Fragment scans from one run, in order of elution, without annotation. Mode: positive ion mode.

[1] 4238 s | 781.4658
m/z 407.445 (999) 764.472 (520) 389.406 (425) 339.970 (209) 763.179 (94) 406.758 (84) 746.749 (66) 509.600 (58) 291.316 (48) 522.579 (46) 510.503 (43) 587.620 (41) 640.913 (33) 723.355 (33)

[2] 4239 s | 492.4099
m/z 447.390 (999) 474.438 (41) 475.480 (29) 195.123 (14) 448.293 (10)

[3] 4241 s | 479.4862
m/z 425.487 (999) 405.485 (160) 407.420 (97) 461.434 (73) 423.353 (68) 389.391 (47) 387.430 (37) 255.297 (27) 237.216 (23) 241.299 (20) 163.174 (19) 307.369 (16) 223.270 (16) 293.364 (15)

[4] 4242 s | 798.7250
m/z 184.075 (999) 747.517 (258) 749.496 (70) 780.772 (48) 141.138 (39) 403.866 (37) 106.847 (37) 185.903 (34) 773.666 (34) 395.990 (34) 537.713 (33) 646.161 (32) 659.190 (31) 265.097 (31)

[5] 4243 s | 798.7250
m/z 765.592 (999) 781.739 (856) 780.662 (517) 184.124 (229) 763.723 (211) 479.685 (170) 547.566 (157) 735.911 (148) 524.734 (145) 523.552 (142) 525.580 (121) 742.860 (117) 423.509 (113) 635.838 (108)

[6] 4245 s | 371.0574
m/z 329.004 (999) 195.019 (217) 353.075 (166) 295.027 (124) 311.071 (87) 355.107 (79) 259.164 (65) 268.952 (49) 329.930 (26) 129.073 (25) 160.994 (24) 203.011 (22) 313.071 (20) 237.051 (19)

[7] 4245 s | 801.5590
m/z 184.075 (999) 219.176 (377) 195.038 (61) 185.078 (46) 123.119 (34) 600.176 (33) 301.812 (29) 514.241 (28) 93.904 (27) 142.047 (26) 428.298 (26) 719.461 (25) 271.124 (25) 281.144 (24)

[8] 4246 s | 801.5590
m/z 219.115 (999) 784.296 (372) 203.063 (78) 782.754 (73) 728.571 (65) 560.069 (37) 184.058 (31) 672.394 (26) 727.811 (24) 504.231 (17) 219.799 (15) 548.497 (14) 616.162 (13) 549.432 (12)

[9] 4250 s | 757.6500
m/z 699.739 (999) 739.863 (507) 281.099 (232) 699.106 (165) 740.843 (134) 738.746 (119) 505.457 (106) 563.554 (100) 721.840 (85) 722.800 (85) 429.204 (81) 492.561 (77) 195.148 (63) 415.198 (61)

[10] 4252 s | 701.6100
m/z 431.349 (999) 683.603 (769) 430.343 (566) 359.306 (385) 358.323 (270) 429.373 (255) 357.311 (160) 377.300 (104) 376.328 (86) 269.274 (55) 375.351 (50) 682.058 (35) 270.263 (33) 387.330 (25)

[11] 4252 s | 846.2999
m/z 221.086 (999) 225.045 (957) 239.097 (811) 149.046 (613) 299.064 (611) 295.106 (330) 281.053 (276) 167.057 (247) 355.073 (169) 369.125 (115) 313.116 (74) 285.012 (52) 207.034 (48) 359.030 (47)

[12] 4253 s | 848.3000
m/z 221.086 (999) 225.045 (936) 239.097 (812) 149.046 (703) 299.064 (467) 295.106 (351) 167.057 (272) 281.054 (218) 300.064 (210) 222.087 (210) 223.082 (206) 226.045 (194) 240.098 (192) 227.041 (188)

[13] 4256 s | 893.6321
m/z 875.975 (999) 641.228 (732) 195.051 (697) 835.441 (594) 836.217 (510) 857.988 (413) 519.586 (357) 183.968 (349) 395.705 (313) 876.920 (300) 637.710 (296) 833.787 (279) 497.557 (269) 564.877 (261)

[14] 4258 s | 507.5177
m/z 453.467 (999) 433.483 (181) 507.523 (136) 415.502 (46) 417.492 (30) 454.413 (20) 237.214 (13) 349.361 (13) 293.336 (13) 223.180 (12) 139.143 (12) 321.293 (12) 279.265 (12) 307.307 (12)

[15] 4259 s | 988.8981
m/z 988.885 (999) 970.905 (261) 953.931 (153) 971.799 (135) 953.235 (122) 736.611 (87) 928.030 (83) 926.811 (75) 881.516 (65) 923.475 (65) 689.702 (64) 530.694 (61) 546.472 (60) 781.018 (55)

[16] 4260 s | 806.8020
m/z 370.177 (999) 184.075 (996) 588.346 (658) 152.008 (374) 535.477 (356) 219.176 (303) 195.037 (251) 241.158 (169) 589.353 (144) 536.230 (113) 142.124 (110) 530.274 (104) 149.135 (101) 347.658 (100)

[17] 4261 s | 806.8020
m/z 535.495 (999) 588.428 (725) 789.802 (653) 788.812 (596) 370.253 (565) 771.754 (503) 589.487 (319) 549.593 (307) 507.669 (206) 561.528 (183) 521.584 (180) 563.696 (155) 371.240 (141) 612.610 (135)

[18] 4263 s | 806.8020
m/z 789.853 (999) 535.555 (890) 588.449 (554) 788.935 (404) 771.774 (263) 563.495 (251) 589.452 (219) 547.560 (207) 367.374 (176) 509.521 (176) 507.506 (176) 370.257 (173) 549.532 (145) 521.513 (140)

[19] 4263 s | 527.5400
m/z 298.918 (999) 291.062 (700) 508.774 (663) 447.442 (632) 271.853 (615) 392.805 (599) 300.919 (568) 211.179 (461) 211.195 (446)

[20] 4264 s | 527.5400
m/z 509.552 (999) 510.486 (251) 455.511 (95) 419.465 (58) 471.251 (53) 519.751 (32) 465.413 (30) 467.291 (30) 468.559 (29) 283.279 (27) 492.286 (27) 457.441 (25) 511.500 (25) 469.409 (23)

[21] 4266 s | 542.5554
m/z 525.432 (999) 524.513 (477) 507.542 (409) 495.316 (296) 465.436 (206) 526.266 (148) 506.516 (98) 482.508 (77) 295.218 (75) 484.428 (72) 505.722 (61) 496.227 (57) 365.445 (54) 316.951 (54)

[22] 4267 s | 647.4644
m/z 441.280 (999) 591.422 (313) 442.303 (237) 385.195 (114) 592.424 (96) 629.670 (72) 347.180 (69) 630.600 (25) 535.340 (25) 386.298 (24) 589.402 (19) 291.171 (19) 329.242 (18) 479.391 (18)

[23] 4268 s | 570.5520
m/z 553.563 (999) 451.487 (949) 493.490 (808) 465.566 (474) 479.574 (415) 552.591 (402) 157.164 (222) 431.237 (136) 514.406 (129) 430.260 (120) 171.156 (100) 535.595 (95) 551.798 (86) 494.435 (85)

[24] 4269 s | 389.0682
m/z 95.086 (999) 109.102 (901) 149.024 (791) 322.328 (684) 149.132 (666) 292.997 (620) 131.083 (603)

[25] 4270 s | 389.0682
m/z 371.191 (999) 372.186 (323) 279.269 (83) 353.339 (82) 305.364 (81) 347.184 (70) 232.238 (63) 195.055 (50) 328.324 (49) 235.199 (46) 329.278 (45) 221.126 (43) 149.089 (41) 289.266 (41)

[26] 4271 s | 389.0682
m/z 371.158 (999) 372.308 (236) 345.270 (95) 317.395 (75) 207.223 (65) 332.376 (61) 331.331 (49) 225.015 (44) 333.313 (42) 137.083 (37) 149.045 (37) 361.178 (35) 315.247 (33) 223.271 (30)

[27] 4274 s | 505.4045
m/z 487.438 (999) 488.288 (759) 469.487 (113) 433.420 (75) 253.081 (72) 478.293 (55) 291.250 (54) 281.112 (53) 311.293 (53) 451.448 (48) 459.520 (47) 312.252 (43) 309.369 (42) 144.971 (40)

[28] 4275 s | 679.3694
m/z 661.594 (999) 662.575 (662) 660.796 (320) 623.309 (243) 300.362 (141) 621.306 (98) 450.441 (90) 607.658 (88) 352.711 (83) 398.995 (82) 555.621 (77) 471.356 (76) 606.617 (71) 215.926 (69)

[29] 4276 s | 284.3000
m/z 267.235 (999) 249.232 (448) 266.223 (410) 256.252 (192) 158.188 (127) 248.254 (113) 247.247 (87) 142.156 (46) 224.228 (46) 172.218 (38) 124.127 (33) 150.088 (33) 186.200 (31) 238.147 (28)

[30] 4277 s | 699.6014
m/z 429.296 (999) 357.248 (480) 681.606 (465) 375.269 (149) 269.234 (52) 429.911 (49) 385.301 (34) 447.389 (24) 411.414 (17) 682.471 (15) 680.043 (12) 181.226 (12)

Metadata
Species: Mus musculus
Mass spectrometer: LTQ Orbitrap Velos
Preparation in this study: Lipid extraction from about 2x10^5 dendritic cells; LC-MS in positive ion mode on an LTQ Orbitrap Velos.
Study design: Lipidomics of mouse dendritic cells infected with wild-type West Nile virus (NY strain), compared with mock-inoculated and untreated cells. Cells were sampled over a time course from 0 to 24 hours with two biological replicates per condition.
Time: 24 h
Material: dendritic cells
Method: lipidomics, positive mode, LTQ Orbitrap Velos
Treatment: West Nile virus wild type (WNV-NY)
Data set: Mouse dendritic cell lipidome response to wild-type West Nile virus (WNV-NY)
